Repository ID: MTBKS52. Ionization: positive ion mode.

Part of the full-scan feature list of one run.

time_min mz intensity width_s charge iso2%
1.67 275.994 3.2e1 7 - -
1.67 104.110 2.1e1 14 - -
1.67 115.047 1.2e1 5 - -
1.68 524.194 5.3e1 5 - -
1.68 170.085 2.0e1 10 - -
1.68 190.077 1.7e1 3 - -
1.68 102.056 1.3e1 5 - -
1.69 495.012 1.2e1 6 - -
1.71 306.002 1.4e1 4 - -
1.71 514.117 1.3e1 5 - -
1.72 148.061 2.8e1 4 - -
1.72 158.964 2.0e1 6 - -
1.72 261.000 9.1e0 4 - -
1.72 102.095 1.7e1 13 - -
1.74 141.965 5.1e1 9 - -
1.76 104.110 2.1e1 14 - -
1.77 124.048 2.8e1 3 - -
1.77 161.048 1.0e1 8 - -
1.78 348.075 5.2e1 3 - -
1.80 166.063 6.1e1 7 - -
1.80 172.065 2.5e1 3 - -
1.81 696.076 6.1e1 3 - -
1.81 385.089 4.1e1 4 - -
1.81 278.567 3.8e1 3 - -
1.81 121.067 3.8e1 2 - -
1.81 313.579 2.6e1 3 - -
1.81 558.126 1.2e1 4 - -
1.81 150.055 1.1e1 4 - -
1.82 190.076 3.6e1 3 - -
1.82 337.093 2.3e1 4 - -
1.82 338.105 1.7e1 3 - -
1.82 128.962 9.9e0 4 - -
1.85 113.967 3.2e1 10 - -
1.85 525.194 2.1e1 5 - -
1.85 417.030 1.9e1 2 - -
1.86 205.038 2.6e1 8 - -
1.87 525.202 1.9e1 5 - -
1.87 262.063 1.2e1 4 - -
1.88 119.051 4.4e1 5 - -
1.88 275.572 3.1e1 4 - -
1.88 409.093 3.1e1 3 - -
1.88 539.115 1.4e1 5 - -
1.88 104.106 1.2e1 7 - -
1.88 187.106 1.0e1 5 - -
1.89 152.060 4.3e1 4 - -
1.89 298.571 4.3e1 3 - -
1.89 189.959 2.5e1 6 - -
1.89 764.046 1.2e1 3 - -
1.89 102.025 1.0e1 5 - -
1.89 219.135 3.3e1 6 - -
1.90 396.041 1.4e1 2 - -
1.91 188.056 3.0e1 4 - -
1.92 247.136 4.4e1 7 - -
1.92 233.155 4.1e1 4 - -
1.93 142.053 4.3e1 6 - -
1.94 474.223 3.1e1 3 - -
1.94 128.952 1.6e1 3 - -
1.94 130.968 1.5e1 7 - -
1.94 475.238 1.4e1 4 - -
1.97 241.156 5.7e1 5 - -
1.99 165.061 1.7e1 4 - -
2.00 219.138 3.5e1 5 - -
2.00 237.096 1.8e1 4 - -
2.00 916.305 1.5e1 4 - -
2.01 102.091 1.0e1 4 - -
2.03 474.223 5.0e1 4 - -
2.03 258.148 3.0e1 4 - -
2.03 476.202 1.0e1 4 - -
2.05 122.031 1.0e1 7 - -
2.07 155.003 1.0e1 3 - -
2.08 241.156 3.3e1 8 - -
2.11 158.966 2.3e1 6 - -
2.11 184.063 4.2e1 4 - -
2.12 141.961 5.6e1 11 1 -
2.12 155.007 2.0e1 4 - -
2.16 145.053 1.4e1 7 - -
2.16 123.050 2.4e1 5 - -
2.18 478.116 4.3e1 6 - -
2.18 481.107 2.7e1 5 - -
2.18 155.006 1.8e1 6 - -
2.18 130.050 1.2e1 4 - -
2.19 113.967 3.9e1 16 - -
2.19 148.057 1.2e1 5 - -
2.20 113.964 3.3e1 4 - -
2.20 574.128 1.7e1 6 - -
2.22 127.040 1.1e1 7 - -
2.22 128.954 2.3e1 4 - -
2.22 130.053 1.3e1 6 - -
2.24 158.966 4.0e1 3 - -
2.26 351.106 4.4e1 5 - -
2.26 358.210 3.7e1 3 - -
2.27 206.105 2.2e1 3 - -
2.27 145.928 9.4e0 6 - -
2.27 160.079 1.6e1 3 - -
2.27 323.070 1.5e1 3 - -
2.28 158.963 3.6e1 5 - -
2.29 462.065 1.0e1 2 - -
2.30 102.094 2.0e1 10 - -
2.31 109.032 1.4e1 7 - -
2.31 166.090 1.2e1 5 - -
2.33 128.957 2.5e1 8 - -
2.33 307.082 1.4e1 3 - -
2.34 141.960 5.9e1 6 - -
2.34 130.970 2.5e1 15 - -
2.34 203.054 1.6e1 4 - -
2.36 162.023 2.3e1 3 - -
2.37 179.054 4.5e1 5 - -
2.37 215.143 3.1e1 8 - -
2.37 271.081 3.1e1 4 - -
2.38 113.968 5.1e1 5 - -
2.38 111.020 1.5e1 6 - -
2.38 128.954 2.4e1 4 - -
2.39 318.176 3.7e1 3 - -
2.40 171.030 1.4e1 2 - -
2.41 535.130 3.1e1 3 - -
2.42 328.203 3.7e1 4 - -
2.42 166.085 1.4e1 10 - -
2.42 120.080 1.3e1 13 - -
2.43 321.099 5.8e1 3 - -
2.43 130.966 1.7e1 7 - -
2.44 169.053 2.8e1 4 - -
2.44 376.177 2.6e1 4 - -
2.48 102.094 1.6e1 10 - -
2.48 111.019 1.0e1 3 - -
2.49 288.192 2.8e1 4 - -
2.49 116.076 2.1e1 5 - -
2.50 113.966 4.3e1 3 - -
2.50 171.025 1.5e1 4 - -
2.55 107.054 1.7e1 3 - -
2.55 462.238 1.0e1 2 - -
2.56 165.977 1.4e1 4 - -
2.58 179.074 5.1e1 3 - -
2.58 113.969 3.1e1 4 - -
2.58 344.081 2.9e1 4 - -
2.59 379.167 2.9e1 4 - -
2.59 111.019 1.1e1 5 - -
2.60 158.965 5.1e1 19 - -
2.60 130.970 2.7e1 5 - -
2.60 113.966 5.4e1 22 - -
2.60 155.008 2.2e1 5 - -
2.61 492.190 1.7e1 4 - -
2.62 281.111 2.9e1 3 - -
2.62 221.085 1.5e1 4 - -
2.62 504.239 1.4e1 4 - -
2.63 317.187 3.7e1 3 - -
2.64 370.003 6.0e1 4 - -
2.64 252.078 5.9e1 3 - -
2.64 114.971 1.0e1 3 - -
2.65 308.093 5.9e1 4 - -
2.65 137.023 2.2e1 3 - -
2.66 249.131 3.8e1 3 - -
2.66 132.102 1.4e1 4 - -
2.67 158.961 4.5e1 3 - -
2.67 130.973 2.5e1 4 - -
2.69 158.010 1.2e1 10 - -
2.70 441.156 3.9e1 4 - -
2.71 202.110 4.6e1 3 - -
2.71 422.158 4.5e1 8 - -
2.71 128.955 2.5e1 24 - -
2.72 494.234 2.4e1 3 - -
2.73 141.962 6.1e1 8 - -
2.74 132.101 1.3e1 4 - -
2.75 177.060 1.7e1 4 - -
2.76 171.033 2.6e1 5 - -
2.77 422.153 2.6e1 4 - -
2.77 130.971 2.3e1 6 - -
2.77 158.081 2.1e1 6 - -
2.77 254.092 2.4e1 3 - -
2.78 159.032 4.9e1 3 - -
2.78 322.220 3.8e1 2 - -
2.78 274.183 2.3e1 4 - -
2.80 158.965 5.2e1 19 - -
2.84 254.087 2.3e1 4 - -
2.84 155.004 2.2e1 11 - -
2.85 259.048 6.1e1 4 - -
2.86 132.105 3.8e1 3 - -
2.87 143.123 1.8e1 3 - -
2.89 235.147 4.1e1 3 - -
2.90 360.209 3.5e1 4 - -
2.90 288.195 1.5e1 4 - -
2.91 231.179 4.1e1 3 - -
2.91 179.129 1.9e1 4 - -
2.93 135.104 4.2e1 4 - -
2.93 111.021 1.8e1 4 - -
2.93 342.219 6.0e1 4 - -
2.93 168.069 3.0e1 3 - -
2.93 102.090 1.7e1 4 - -
2.94 328.205 2.1e1 4 - -
2.95 417.241 1.6e1 2 - -
2.96 113.968 4.9e1 9 - -
2.97 128.958 2.5e1 4 - -
3.02 102.095 2.1e1 19 - -
3.04 757.166 1.2e1 3 - -
3.05 130.969 3.1e1 26 - -
3.06 111.024 1.9e1 8 - -
3.09 434.175 3.1e1 3 - -
3.10 757.179 3.7e1 4 1 -
3.11 230.158 1.5e1 6 - -
3.11 116.072 1.2e1 4 - -
3.12 158.963 4.0e1 5 - -
